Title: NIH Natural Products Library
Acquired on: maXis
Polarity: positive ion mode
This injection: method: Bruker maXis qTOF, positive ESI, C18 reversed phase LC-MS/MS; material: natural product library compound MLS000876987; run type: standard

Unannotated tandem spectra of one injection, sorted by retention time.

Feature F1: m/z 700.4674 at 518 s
700.477:100 528.328:28 320.150:26 256.134:24 416.201:22 640.454:21 228.141:17 246.151:16 274.145:14 588.355:10 529.336:9 201.127:8 302.140:8 257.132:7 165.055:7 342.132:7 477.248:6 218.150:6 472.271:6 285.126:6 292.156:6 261.114:6 584.392:5 150.124:5 311.294:5 641.468:5 150.095:5 275.140:5

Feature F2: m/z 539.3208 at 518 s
497.284:100 498.279:43 441.216:31 371.158:25 442.218:21 537.339:18 269.869:16 517.339:16 443.220:15 410.262:15 347.973:15 537.397:15 340.308:14 424.247:14 185.892:14 129.989:13 133.989:13 264.968:13 320.346:13 221.143:13 333.172:12 452.433:12 457.361:12 281.054:12 536.604:12 197.967:12 226.961:11 499.289:11

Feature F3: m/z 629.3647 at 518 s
629.373:100 626.401:38 264.197:28 129.989:27 218.985:26 521.312:25 569.757:24 496.245:23 612.360:23 497.292:22 265.961:21 359.382:21 626.370:21 627.399:21 226.949:20 343.931:20 563.499:20 571.440:20 340.903:19 425.326:19 625.919:19 627.573:19 135.007:18 295.150:18 529.665:18 523.190:17 618.606:17 343.189:16

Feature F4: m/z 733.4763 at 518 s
561.349:100 673.460:90 189.093:79 184.886:78 731.535:74 496.259:73 562.336:73 207.099:72 226.948:72 158.965:71 449.209:70 621.364:67 297.095:62 551.332:62 675.484:57 688.442:54 279.078:54 260.117:51 169.049:50 621.401:50 298.108:46 477.733:46 346.282:46 358.160:46 243.119:44 190.097:43 280.090:43 309.353:43

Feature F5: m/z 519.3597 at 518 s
519.367:100 407.238:92 517.374:32 408.239:25 409.254:16 363.802:15 271.192:15 295.120:15 133.991:14 183.080:14 459.364:13 467.212:13 355.296:13 148.959:13 160.055:13 181.050:12 468.099:11 149.022:11 455.299:11 463.301:11 107.963:11 459.266:11 287.190:11 516.737:11 251.046:10 107.071:10 237.102:10 253.854:10

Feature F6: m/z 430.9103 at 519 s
429.318:100 311.293:85 158.964:80 226.950:45 218.105:36 359.133:35 229.053:33 313.300:33 290.175:32 428.340:32 210.097:28 373.058:28 204.970:27 344.171:26 428.241:26 165.961:25 285.112:25 243.088:24 283.106:22 312.307:21 408.474:19 371.162:18 158.143:18 159.087:18 217.260:16 122.100:9 203.049:9 281.765:9

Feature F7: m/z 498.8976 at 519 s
129.985:100 371.165:98 496.341:96 184.889:93 241.285:89 496.294:89 226.940:85 283.277:83 158.964:81 252.882:81 243.286:78 107.086:76 156.138:76 156.953:74 165.008:74 181.049:74 212.139:72 299.130:69 479.471:69 291.136:67 456.315:65 220.147:63 256.911:63 497.317:63 320.899:57 135.009:56 497.353:56 392.763:50

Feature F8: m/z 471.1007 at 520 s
172.116:100 116.053:69 469.394:25 130.157:18 265.967:16 133.979:15 405.175:15 115.855:15 128.147:15 279.910:15 311.299:15 258.819:15 128.059:14 283.093:14 285.022:14 129.990:14 135.004:14 162.036:14 173.141:14 286.041:14 321.816:14 173.116:14 178.975:13 268.025:13 230.919:13 186.892:12 428.217:12 130.064:12

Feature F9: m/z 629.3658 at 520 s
382.236:100 514.360:95 604.716:95 305.160:88 387.038:85 598.396:85 627.359:80 122.096:76 199.137:76 626.417:76 226.949:73 252.872:73 627.497:73 337.857:71 490.432:69 613.671:69 241.969:68 265.973:66 511.371:64 626.333:64 271.110:63 503.289:63 569.354:63 270.275:61 329.170:61 627.308:61 627.454:61 117.090:59

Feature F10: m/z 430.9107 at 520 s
311.296:100 158.965:60 312.299:54 239.089:41 310.762:41 247.189:36 347.253:36 184.886:36 429.210:35 418.242:34 149.022:29 364.220:29 215.036:28 339.340:27 374.278:27 226.967:25 237.219:25 313.293:25 196.071:24 340.338:24 429.239:24 162.858:22 344.300:21 349.188:21 309.276:20 191.042:19 284.088:18 429.325:18

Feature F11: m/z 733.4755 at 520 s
561.341:100 562.347:42 621.363:33 279.093:31 674.451:28 673.456:27 449.226:23 449.258:22 701.904:20 187.078:18 397.102:18 543.337:18 672.526:18 129.987:18 422.216:18 674.489:18 641.531:16 730.705:16 158.966:16 623.412:16 730.016:16 234.090:16 228.132:15 337.090:15 177.164:15 324.908:15 434.782:15 493.337:15

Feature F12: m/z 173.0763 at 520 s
159.090:100 160.107:87 154.067:49 156.080:46 157.076:44 115.055:39 158.097:39 153.058:38 131.067:36 146.123:36 143.070:35 155.062:35 144.069:34 170.102:31 145.076:7

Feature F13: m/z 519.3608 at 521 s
519.366:100 407.239:44 408.245:14 295.114:9 409.246:5 517.363:4 464.312:3 351.178:2 291.166:2 350.968:2 277.105:2 107.090:2 184.884:2 406.826:2 175.140:2 178.018:2 221.042:2 225.055:2 385.164:2 243.084:2 296.122:2 359.215:2 262.156:2 414.165:2 312.177:2 248.162:2 306.883:2 515.804:2

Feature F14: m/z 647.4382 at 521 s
535.323:100 645.507:71 423.196:56 536.326:45 280.163:42 252.881:40 603.394:40 116.056:39 438.662:39 477.806:38 318.884:38 195.096:36 603.443:36 645.429:35 485.060:34 644.371:32 311.066:31 424.209:30 234.156:30 255.184:30 358.156:30 385.234:30 441.221:30 384.828:29 252.233:28 320.863:28 587.494:28 645.414:28

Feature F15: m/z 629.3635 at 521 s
626.361:100 191.130:88 197.075:83 228.959:83 115.076:80 626.566:78 357.153:77 116.116:75 117.092:75 423.218:75 292.891:73 107.967:72 133.075:72 275.862:72 320.873:72 521.365:72 221.042:70 326.326:70 333.691:70 598.369:67 289.162:65 308.184:65 343.148:65 401.919:65 517.532:65 520.375:65 564.382:65 161.013:63

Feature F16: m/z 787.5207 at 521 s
122.097:100 545.348:58 785.557:51 226.158:47 371.176:47 346.158:46 226.954:43 424.267:41 301.164:40 176.087:38 282.158:38 294.039:37 162.015:37 272.162:37 124.097:36 158.963:36 218.914:36 263.121:36 302.135:36 317.222:36 323.954:36 498.295:36 519.370:36 320.891:35 362.933:35 515.809:35 502.270:35 520.368:35

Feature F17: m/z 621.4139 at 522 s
621.421:100 239.093:22 619.428:21 618.461:17 619.416:17 123.094:15 618.447:14 541.178:14 142.945:13 619.046:13 175.960:12 283.092:12 314.273:12 197.984:12 297.279:12 428.282:12 508.956:12 560.393:11 618.636:11 340.364:11 123.118:11 202.847:11 388.852:10 108.076:10 313.166:10 102.093:10 265.956:10 316.057:10

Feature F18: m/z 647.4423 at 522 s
647.452:100 535.326:25 423.192:18 536.339:11 537.331:7 518.326:6 405.185:5 611.804:5 279.175:5 645.489:5 274.209:4 295.270:4 590.519:4 199.092:4 339.212:4 377.083:4 428.732:4 517.314:4 621.997:4 226.962:4 452.734:4 301.216:4 619.617:4 433.368:4 545.354:4 258.755:4 440.211:4 608.328:4

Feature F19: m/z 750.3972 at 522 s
709.383:100 711.380:51 710.384:39 712.382:18 693.357:18 694.352:13 695.352:10 387.217:6 487.199:5 696.354:4 713.374:4 441.294:3 710.498:3 489.191:3 472.167:3 573.221:3 226.950:3 401.198:3 713.431:3 331.147:3 305.226:3 521.230:3 109.978:3 170.993:3 367.208:3 571.226:3 677.329:2 711.463:2

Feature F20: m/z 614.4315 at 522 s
614.440:100 502.315:54 390.187:11 255.232:9 503.319:8 284.275:7 611.907:7 446.257:7 209.077:5 612.417:5 612.901:5 110.106:5 195.099:5 283.264:5 311.141:5 607.362:5 316.040:5 371.170:5 345.986:4 586.675:4 611.440:4 158.961:4 240.948:4 310.299:4 612.464:4 281.084:4 422.257:4 426.217:4

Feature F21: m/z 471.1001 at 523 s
172.117:100 116.053:67 173.113:60 286.039:30 171.835:28 129.985:21 285.038:21 429.276:20 288.037:19 426.254:19 130.979:18 153.051:18 469.176:18 118.048:16 204.094:16 242.976:16 350.097:16 344.389:16 270.992:15 469.427:15 117.056:15 218.070:15 281.892:15 329.155:15 180.042:14 361.191:14 469.376:14 158.962:14

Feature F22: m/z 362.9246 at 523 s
158.965:100 331.210:48 102.099:45 226.210:45 232.109:45 335.140:44 347.120:40 347.176:39 360.277:39 149.030:38 334.125:36 305.160:35 361.248:34 226.956:32 306.228:28 284.296:25 207.873:16 349.367:15 266.288:13

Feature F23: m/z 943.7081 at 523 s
943.716:100 226.948:20 158.964:19 831.614:17 410.267:17 411.174:16 179.111:16 671.443:15 129.990:15 362.927:15 838.384:15 197.089:14 227.964:14 657.218:14 217.122:14 939.085:14 282.213:14 941.705:14 221.179:14 305.971:14 311.197:14 282.889:13 439.167:13 832.612:13 607.354:13 328.892:13 392.298:13 458.849:13

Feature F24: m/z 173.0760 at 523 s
160.101:100 159.110:62 118.066:51 156.088:45 171.094:43 145.079:38 156.062:33 131.072:29 133.069:16

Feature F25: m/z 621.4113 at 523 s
621.416:100 619.415:46 618.464:29 619.906:26 283.257:25 239.094:23 191.877:19 235.062:16 537.154:15 619.657:15 207.070:15 253.075:14 275.199:14 617.422:14 186.884:14 286.034:14 324.245:14 619.522:14 118.094:13 129.986:13 151.036:13 465.292:13 617.904:13 135.041:13 509.308:13 567.323:13 161.054:13 298.280:13

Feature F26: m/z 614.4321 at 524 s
614.440:100 502.318:48 390.193:24 503.321:19 334.125:7 446.256:7 504.319:5 316.121:5 391.202:5 428.241:5 243.939:4 227.220:4 372.175:4 612.529:4 248.810:4 392.196:4 558.380:4 308.836:3 352.967:3 466.104:3 178.138:3 612.425:3 96.089:3 416.271:3 444.200:3 607.480:3 611.930:3 611.972:3

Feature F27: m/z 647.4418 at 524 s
647.451:100 535.331:21 423.204:14 158.962:10 536.340:10 645.503:9 129.987:9 226.959:7 517.311:7 282.283:7 184.860:6 424.210:6 580.071:6 184.892:6 501.264:5 221.120:5 571.632:5 405.196:5 346.338:5 502.366:5 242.930:5 504.608:5 611.421:5 627.525:5 172.951:5 413.867:5 445.203:5 477.317:5

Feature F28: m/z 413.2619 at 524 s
297.285:100 324.331:92 152.967:86 371.165:86 302.160:84 261.140:82 343.157:82 187.020:78 265.192:78 97.063:73 323.096:71 256.086:69 283.267:69 235.087:65 309.074:63 243.936:61 301.144:61 186.982:59 296.116:59 149.035:57 315.765:41 354.101:24 164.975:10

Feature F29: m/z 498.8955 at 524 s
158.966:100 226.951:64 372.256:56 172.117:53 181.055:44 260.130:44 296.044:43 384.220:43 341.180:42 496.846:41 112.082:37 393.206:37 496.333:37 495.577:36 232.130:35 444.242:34 497.249:34 124.838:32 177.143:32 129.983:31 278.135:30 390.272:29 497.382:27 157.978:26 455.322:26 161.019:25 456.346:25 354.756:24

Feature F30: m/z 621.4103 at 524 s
619.427:100 559.393:65 165.095:46 618.465:36 618.423:31 141.934:30 311.297:28 375.342:28 243.955:26 340.070:26 381.405:24 507.285:24 217.107:24 285.836:24 147.063:23 188.151:23 253.075:23 435.247:23 294.231:22 584.388:22 618.726:22 447.302:21 455.853:21 129.994:20 259.916:20 619.496:20 135.004:20 193.122:20
